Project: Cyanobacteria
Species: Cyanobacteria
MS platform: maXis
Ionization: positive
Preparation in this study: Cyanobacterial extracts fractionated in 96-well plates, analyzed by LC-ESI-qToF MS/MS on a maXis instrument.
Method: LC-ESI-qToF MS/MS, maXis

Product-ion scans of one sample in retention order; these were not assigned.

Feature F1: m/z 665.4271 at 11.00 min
158.963:31
180.109:22
185.894:30
214.150:25
214.975:25
226.952:23
233.905:26
269.123:23
279.139:25
283.270:23
293.206:32
301.214:39
312.306:25
313.303:24
322.195:25
339.197:38
359.223:27
360.260:26
362.920:36
387.212:22
407.232:31
426.222:25
426.251:26
430.915:45
434.337:25
493.296:24
495.579:24
511.327:27
620.845:24
647.604:22
661.483:43
662.471:25
662.752:26
663.440:39
663.548:32
665.432:100

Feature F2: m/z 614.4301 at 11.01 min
135.008:3
158.968:3
222.097:3
226.950:5
233.202:3
268.010:4
277.203:4
278.241:4
283.280:4
288.001:3
315.751:4
330.958:3
337.163:3
358.053:3
372.183:3
390.195:4
418.085:4
427.015:3
502.316:8
503.315:7
542.013:3
542.514:4
542.560:4
566.893:3
570.552:4
571.455:3
578.508:3
582.909:3
593.902:3
610.574:3
611.423:34
611.710:4
611.923:12
612.173:5
612.420:13
614.439:100

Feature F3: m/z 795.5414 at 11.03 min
132.997:7
133.988:7
142.134:7
149.097:6
194.097:6
195.001:6
226.955:11
263.172:7
292.831:7
313.270:9
319.220:10
392.354:6
404.757:6
451.114:8
456.847:10
464.234:7
497.305:26
499.292:7
518.357:6
523.836:6
537.300:9
546.005:6
555.327:7
581.465:6
592.816:8
727.447:10
728.445:6
747.394:9
787.584:7
791.544:6
792.553:13
792.591:17
793.457:7
793.544:100
793.636:11
795.553:16

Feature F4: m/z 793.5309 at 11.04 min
132.992:8
185.788:5
218.223:4
226.948:6
234.084:5
235.099:4
251.089:4
279.085:17
280.099:7
314.279:5
320.226:5
361.234:9
403.289:5
420.910:5
462.851:5
473.191:4
488.878:7
497.306:19
508.334:4
519.219:6
524.822:6
537.307:6
594.819:4
615.486:4
678.434:6
722.491:5
725.564:5
747.414:11
748.385:10
775.662:5
789.544:35
789.672:5
790.394:4
790.546:38
791.547:18
793.542:100

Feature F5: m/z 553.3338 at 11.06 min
140.837:1
142.936:2
144.945:2
197.087:1
226.945:1
251.237:3
256.265:1
416.926:1
419.841:1
425.203:1
441.217:2
443.232:2
445.124:1
455.529:1
482.365:1
487.229:1
496.324:1
496.896:1
496.927:1
497.280:100
498.283:29
498.354:1
499.289:8
501.079:1
515.286:3
524.232:1
538.302:1
543.876:1
549.489:1
550.411:2
550.472:2
550.629:7
551.367:10
551.629:4

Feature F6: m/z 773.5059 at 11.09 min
122.098:2
158.965:2
226.951:7
301.188:1
309.244:2
313.272:2
337.272:2
351.416:2
353.272:2
362.930:3
430.908:4
431.921:2
445.317:1
493.274:11
494.279:4
494.573:3
495.294:2
498.905:7
519.296:2
521.310:5
522.588:2
566.886:6
591.496:2
592.495:2
634.390:2
634.872:3
636.422:1
702.862:1
708.495:2
709.492:1
760.957:1
770.626:2
771.487:2
771.705:2
771.871:2
773.517:100

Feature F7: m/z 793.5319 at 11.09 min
146.001:6
187.070:6
201.071:6
223.094:7
226.954:6
232.131:6
235.099:6
251.092:23
252.279:6
279.085:35
297.094:11
306.137:8
319.227:9
320.867:10
324.152:6
329.263:6
366.911:7
404.918:6
409.342:7
411.172:7
413.144:7
439.511:6
497.305:25
498.304:12
537.296:16
555.351:6
600.443:7
704.292:7
723.491:11
724.497:14
748.334:6
789.548:30
790.536:25
791.523:16
791.572:15
793.540:100

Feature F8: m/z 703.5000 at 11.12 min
135.041:20
160.969:27
163.109:20
226.951:64
227.955:21
264.270:35
284.907:20
294.934:25
320.149:29
362.929:61
381.178:21
388.341:21
394.202:22
430.912:80
461.243:27
474.908:20
479.256:36
480.267:22
498.903:29
528.332:44
566.893:26
591.381:100
592.380:26
593.397:20
634.403:44
635.409:25
636.417:41
645.495:20
669.466:39
669.968:52
670.457:21
670.981:35
700.558:32
700.627:34
701.404:56
701.505:57

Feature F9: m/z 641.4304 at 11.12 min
138.027:9
158.968:14
173.164:10
233.169:10
267.132:10
301.216:9
316.193:11
317.203:9
327.194:8
327.266:10
341.218:9
357.205:34
358.202:10
359.761:9
385.206:9
403.211:29
409.262:10
442.299:9
493.376:10
506.376:10
513.467:9
558.421:14
559.390:11
564.447:10
566.880:9
574.476:8
579.481:11
614.046:10
625.455:9
626.381:9
638.597:9
639.406:8
639.466:21
639.626:12
639.880:11
641.438:100

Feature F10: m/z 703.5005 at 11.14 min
146.116:11
158.963:13
201.972:8
226.950:62
227.955:11
240.257:8
264.266:16
265.268:7
279.193:9
294.936:9
361.186:11
362.923:47
379.254:7
430.912:100
431.922:9
461.250:9
479.259:10
498.899:39
520.503:20
538.513:10
566.889:9
586.415:8
591.391:33
591.500:8
592.383:9
634.404:12
635.417:22
669.455:15
669.967:14
682.568:15
683.570:15
699.493:14
700.474:18
701.505:34
701.600:12
701.638:18

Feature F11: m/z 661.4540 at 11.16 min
63.957:12
146.119:13
153.016:14
207.023:12
225.054:12
226.951:22
231.195:12
252.877:28
272.200:12
277.174:12
283.118:13
289.142:40
334.202:12
392.966:15
406.238:17
456.841:17
491.314:15
492.333:29
493.351:18
507.332:13
521.347:16
532.372:18
533.378:15
537.340:12
562.379:12
573.372:90
574.377:40
619.482:14
643.455:56
644.461:29
645.526:15
646.616:14
659.359:16
659.456:27
659.575:21
661.463:100

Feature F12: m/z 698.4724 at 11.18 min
158.962:28
226.953:100
232.188:20
236.116:20
249.150:17
264.269:18
266.303:24
274.144:18
302.135:23
327.142:17
345.169:21
353.089:18
362.071:23
362.920:29
371.174:19
404.934:20
430.914:42
432.274:18
488.877:22
498.897:29
504.510:18
520.511:18
585.320:17
621.569:25
630.552:19
634.389:18
635.418:24
652.354:21
665.420:23
683.575:20
694.273:23
695.505:71
695.618:18
696.008:29
696.541:18
696.648:25

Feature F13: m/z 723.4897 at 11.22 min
95.100:48
127.044:41
175.089:36
192.143:36
203.060:32
253.075:36
299.165:32
300.889:38
336.226:31
367.255:34
377.187:31
408.896:37
438.445:34
438.505:33
452.511:40
494.575:41
495.281:32
512.328:34
531.370:32
540.237:32
549.341:50
583.873:34
588.272:32
657.378:51
658.430:32
682.059:33
685.438:74
718.358:34
719.478:41
719.826:59
720.002:45
720.518:38
721.484:100
721.578:40
721.615:61
721.841:34

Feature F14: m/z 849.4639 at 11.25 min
136.053:6
158.962:7
185.994:6
201.037:8
209.193:7
219.100:6
227.956:9
264.122:6
355.078:7
357.120:8
371.312:6
389.192:6
435.258:7
440.964:8
447.394:8
507.204:6
507.312:9
522.579:7
549.311:6
550.786:6
595.348:8
597.457:7
691.402:6
703.505:10
742.542:6
749.608:7
770.930:8
784.590:17
813.745:6
835.649:7
846.412:7
846.611:13
846.654:11
847.589:7
847.641:15
849.475:100

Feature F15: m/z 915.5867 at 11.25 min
226.955:14
307.137:8
311.108:12
351.035:8
351.097:14
358.351:8
373.116:8
430.921:12
431.269:8
452.277:7
483.344:8
494.572:8
515.299:9
567.922:8
631.337:9
632.527:7
640.421:10
659.359:12
660.366:8
675.297:7
746.490:9
849.472:42
850.478:15
854.589:12
857.607:8
860.872:8
878.766:8
891.774:9
892.458:8
912.610:9
912.647:13
912.725:8
913.421:8
913.588:100
913.765:8
915.600:79

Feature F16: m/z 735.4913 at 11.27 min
159.066:6
177.162:6
184.854:6
185.045:9
209.200:6
226.954:20
277.177:6
277.234:6
283.228:9
325.276:11
362.929:17
430.914:23
435.276:6
467.264:44
468.259:17
474.457:6
487.324:9
494.565:15
509.310:100
510.312:25
511.317:13
628.101:6
666.757:6
687.537:7
698.484:17
698.989:9
699.498:11
699.927:6
699.996:8
704.521:6
706.386:8
731.591:6
732.829:11
732.896:7
733.515:9
733.549:9

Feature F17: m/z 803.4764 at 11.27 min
109.036:6
158.965:10
159.068:6
231.177:5
277.850:6
291.087:6
293.100:5
327.291:6
395.191:6
430.917:8
438.499:6
450.236:6
463.228:6
467.260:9
468.269:12
498.888:8
509.311:30
510.301:6
521.562:6
522.606:7
523.290:5
530.457:6
573.438:6
675.303:6
686.462:8
735.333:6
735.501:100
736.509:43
737.519:22
738.511:8
747.514:5
757.492:6
799.580:5
801.539:7
801.589:10
803.486:10

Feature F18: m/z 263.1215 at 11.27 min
180.986:14
219.858:11
239.145:11
246.884:11
261.025:11
261.132:100
261.285:7

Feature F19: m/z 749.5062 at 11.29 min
149.132:6
162.133:6
183.094:5
225.106:6
242.279:5
261.143:5
321.172:6
357.204:5
362.925:5
366.897:5
376.122:5
389.264:5
447.897:6
477.297:6
494.324:6
494.558:8
495.570:9
508.507:5
524.599:5
538.542:6
547.040:6
569.462:6
572.538:5
582.476:5
617.450:5
639.485:6
652.620:6
683.183:6
709.384:7
711.398:5
746.518:5
746.596:6
746.846:25
747.519:19
747.852:27
749.517:100

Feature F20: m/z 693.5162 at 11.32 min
181.090:4
203.116:6
226.950:5
233.120:5
235.069:5
270.993:5
291.097:4
300.178:4
309.142:4
312.304:4
313.272:4
314.212:4
373.113:5
382.260:5
420.882:4
433.305:5
467.267:4
579.390:5
593.455:5
608.148:5
608.379:6
624.396:5
631.507:4
647.494:6
650.445:4
659.551:5
666.838:4
689.486:7
689.521:7
690.397:6
690.491:7
690.575:9
691.476:12
691.521:9
691.787:14
693.524:100

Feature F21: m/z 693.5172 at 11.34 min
91.083:37
175.102:30
213.236:29
214.164:42
218.923:28
226.959:50
237.191:31
267.278:27
268.115:33
285.243:54
317.217:27
347.287:29
349.214:36
350.376:27
381.267:56
382.290:34
421.212:28
437.283:30
438.298:30
438.507:28
460.986:31
469.274:100
470.282:57
495.561:29
537.233:26
613.888:28
630.496:40
637.059:28
689.500:29
690.508:29
690.570:34
690.776:66
691.449:61
691.489:81
691.545:40
691.783:69

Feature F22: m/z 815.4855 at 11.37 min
216.916:9
226.953:12
230.996:8
259.105:9
282.837:8
315.157:10
316.154:9
323.116:14
325.030:9
362.143:8
388.316:9
395.308:10
442.867:10
478.317:9
489.356:9
505.292:8
509.227:10
599.570:9
650.435:9
705.438:9
751.535:13
756.544:12
759.477:9
759.513:9
768.335:9
773.556:8
807.489:11
811.458:50
812.457:33
812.626:9
812.692:16
813.273:9
813.450:35
813.563:9
813.654:36
815.493:100

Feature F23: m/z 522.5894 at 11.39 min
149.131:1
159.078:1
164.995:2
184.890:2
212.240:1
247.925:1
268.292:1
270.314:5
271.311:1
326.340:2
352.942:1
372.704:1
389.214:1
401.289:1
404.356:1
405.353:1
454.174:2
464.526:1
472.961:1
488.823:1
491.599:1
492.530:1
519.312:1
519.444:2
519.553:1
520.388:1
520.582:4
522.595:100

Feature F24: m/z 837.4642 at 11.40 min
226.951:10
247.143:4
291.189:3
313.266:3
357.322:3
362.927:4
365.166:4
430.914:7
448.125:3
494.564:3
498.906:3
507.196:4
508.187:4
509.204:8
510.219:4
519.362:3
551.520:3
564.483:3
566.885:4
583.254:3
585.446:5
623.374:3
634.868:5
655.695:3
685.125:3
702.856:11
721.484:4
722.502:3
773.503:3
775.534:3
801.364:3
833.519:3
833.586:9
834.612:10
835.603:6
837.476:100

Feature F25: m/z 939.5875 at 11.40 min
146.118:4
156.140:4
226.954:6
244.136:4
260.865:3
271.241:3
281.076:4
313.272:4
320.713:4
337.919:4
359.224:5
391.223:3
404.920:5
494.556:9
495.563:3
548.378:4
659.355:26
660.368:8
681.447:3
683.367:7
684.302:3
684.365:3
724.576:4
774.751:3
777.362:4
777.553:8
833.617:4
842.703:4
879.023:3
923.569:4
924.756:4
936.668:3
936.766:4
937.374:5
937.563:4
939.598:100

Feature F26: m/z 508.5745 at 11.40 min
216.928:4
241.284:3
256.259:4
256.298:3
257.255:3
284.309:4
287.150:3
287.204:4
288.146:3
289.787:3
318.788:4
330.191:4
342.180:4
439.147:6
443.353:4
446.753:3
448.420:3
465.778:4
466.494:5
469.328:3
470.350:3
505.344:3
505.528:3
505.815:4
506.347:3
506.569:4
508.578:100

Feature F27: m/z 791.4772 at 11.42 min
149.076:2
164.924:2
230.992:3
240.250:3
279.084:3
280.097:3
313.281:2
336.218:2
348.163:3
361.114:3
430.916:3
463.232:3
469.275:8
470.276:3
495.295:14
495.358:3
500.331:3
509.256:3
535.287:5
536.588:2
547.359:2
601.418:3
722.700:2
723.502:100
723.640:3
724.503:34
725.045:4
725.504:12
726.510:3
728.548:3
745.490:3
789.434:2
789.481:3
789.548:12
789.604:4
791.484:4

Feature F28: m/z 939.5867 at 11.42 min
97.027:24
158.964:22
181.090:18
226.954:100
227.947:18
245.080:19
265.252:18
336.225:21
339.129:21
362.927:20
382.142:26
394.854:22
430.911:32
457.855:19
495.300:19
495.586:24
522.584:20
529.219:23
566.879:21
578.394:18
616.410:22
617.478:20
628.255:20
634.891:19
641.487:20
659.362:54
660.360:31
668.447:19
683.350:25
684.354:28
703.516:19
723.483:22
823.612:19
918.566:19
937.695:28
937.742:22

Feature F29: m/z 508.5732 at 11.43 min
123.118:4
134.067:4
165.054:4
193.084:3
237.114:6
240.272:4
256.302:10
257.099:4
268.310:3
284.299:2
305.170:4
309.282:4
317.671:4
360.324:4
432.042:4
440.142:3
451.232:4
465.541:7
469.338:4
470.322:4
506.342:4
506.565:5
508.579:100

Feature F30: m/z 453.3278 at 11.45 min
111.082:16
147.107:21
184.889:36
187.036:100
188.978:15
200.237:18
230.249:18
242.288:18
254.897:17
267.178:15
300.292:21
301.144:20
353.707:17
355.314:15
371.366:17
372.157:21
385.183:27
413.264:10
451.231:13
453.333:75

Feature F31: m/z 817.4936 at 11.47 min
115.039:1
201.078:2
278.155:1
293.175:1
312.268:2
316.166:1
321.153:1
323.114:1
353.263:4
495.293:18
495.411:2
496.297:5
535.283:2
689.918:1
747.002:1
747.105:2
749.434:1
749.518:100
749.824:2
750.521:57
751.524:15
752.520:4
753.545:2
755.314:1
757.549:1
759.489:1
771.503:6
772.504:3
774.502:2
813.547:1
813.660:4
814.555:2
814.649:4
815.495:14
815.669:3
817.503:5

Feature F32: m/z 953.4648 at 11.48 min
145.053:8
146.117:8
158.963:16
226.952:10
255.170:8
259.080:10
299.079:8
299.213:10
343.227:10
431.276:11
491.323:8
495.291:36
496.303:12
507.160:8
519.328:8
535.282:10
536.284:8
538.291:8
539.344:8
555.472:8
599.391:8
749.515:100
750.523:91
751.397:8
751.521:16
752.369:8
771.494:17
835.598:8
847.531:9
907.481:27
908.438:9
908.485:19
909.470:13
921.627:8
949.639:9
953.456:9

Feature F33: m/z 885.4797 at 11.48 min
176.065:3
225.108:3
331.234:3
333.218:3
335.221:3
343.157:3
350.316:4
415.269:4
421.257:3
426.333:3
495.296:15
496.303:11
556.321:3
592.274:4
600.512:4
609.253:3
635.589:3
638.578:4
680.462:3
683.488:4
747.763:3
749.518:100
750.372:4
750.459:4
750.519:45
751.524:31
752.521:4
785.565:3
837.509:3
869.612:4
881.605:4
882.569:5
882.640:5
883.680:3
883.735:3
883.775:4

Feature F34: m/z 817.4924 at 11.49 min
148.954:3
181.058:3
186.051:3
187.111:3
219.226:3
230.086:3
281.144:4
293.216:3
299.066:2
299.194:3
311.257:4
346.146:3
351.250:4
353.267:4
445.296:2
473.299:3
494.247:3
495.290:31
496.297:4
517.287:3
680.447:3
749.515:100
750.518:55
751.521:21
752.528:4
756.523:3
756.566:3
771.493:4
772.501:2
813.544:3
813.653:4
814.561:4
814.657:4
815.074:4
815.501:14
815.670:3

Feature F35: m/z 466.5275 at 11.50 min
213.124:62
242.283:49
243.292:45
270.312:100
279.115:49
284.296:43
330.004:59
365.236:43
371.166:52
420.188:43
464.283:50
464.503:48

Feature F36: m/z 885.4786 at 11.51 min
100.083:7
142.935:6
145.048:6
163.038:6
163.109:7
277.213:6
282.945:7
311.266:8
346.164:8
417.048:6
420.220:7
452.366:6
459.360:7
495.294:23
497.299:7
550.287:6
591.277:9
599.512:7
609.275:11
647.595:7
677.399:6
679.902:6
680.505:6
749.514:100
750.517:59
751.523:20
752.541:6
772.539:6
794.668:11
824.586:9
825.604:6
870.621:6
881.609:13
883.573:6
883.617:17
883.751:6

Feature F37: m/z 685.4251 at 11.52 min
109.032:7
147.121:7
185.135:6
214.156:6
253.164:6
272.200:10
277.144:6
325.173:7
331.248:8
348.196:9
357.139:6
407.199:6
410.902:7
429.302:11
430.327:6
447.705:7
488.261:6
497.255:6
533.389:6
564.621:6
575.344:6
586.529:6
595.420:6
597.417:6
618.397:6
665.599:6
666.508:6
681.329:6
681.510:7
682.394:6
682.450:9
682.631:6
683.435:13
683.592:8
683.882:6
685.432:100

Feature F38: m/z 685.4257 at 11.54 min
145.905:31
155.085:23
157.107:26
174.155:24
226.952:32
243.174:45
262.191:25
267.005:26
272.190:28
308.167:23
371.114:26
404.313:23
450.045:25
460.832:28
530.846:26
533.228:23
536.523:26
545.261:24
548.137:33
616.390:25
638.632:23
644.146:24
650.919:29
664.465:26
665.471:34
667.470:25
670.620:26
677.838:24
682.413:28
682.716:30
683.436:100
683.505:30
683.571:25
683.733:41
683.790:23

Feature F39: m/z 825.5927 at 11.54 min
142.944:57
162.109:54
175.031:51
193.087:73
230.992:65
277.041:49
282.145:49
307.126:65
325.202:57
328.148:100
336.141:54
350.346:74
362.234:59
365.243:49
375.249:51
391.248:51
429.238:74
462.213:51
466.527:56
467.542:65
550.473:63
556.851:52
603.176:53
619.848:52
623.416:51
690.442:63
702.482:53
714.500:56
719.466:51
723.536:79
725.545:53
748.339:62
754.553:52
769.527:51
822.597:67
823.541:84

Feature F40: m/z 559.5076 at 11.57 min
158.959:100
201.164:69
216.920:47
218.920:49
226.942:49
237.160:57
243.003:51
291.168:47
343.131:51
352.899:49
355.693:66
361.379:49
366.260:53
375.207:51
422.876:59
423.265:50
425.134:51
428.237:50
432.034:59
440.330:54
452.675:57
459.407:59
468.433:68
509.412:47
514.500:51
517.520:59
522.771:47
525.326:53
525.833:66
556.349:49
556.466:81
556.540:97
556.954:50
557.297:49
557.340:51
557.421:99
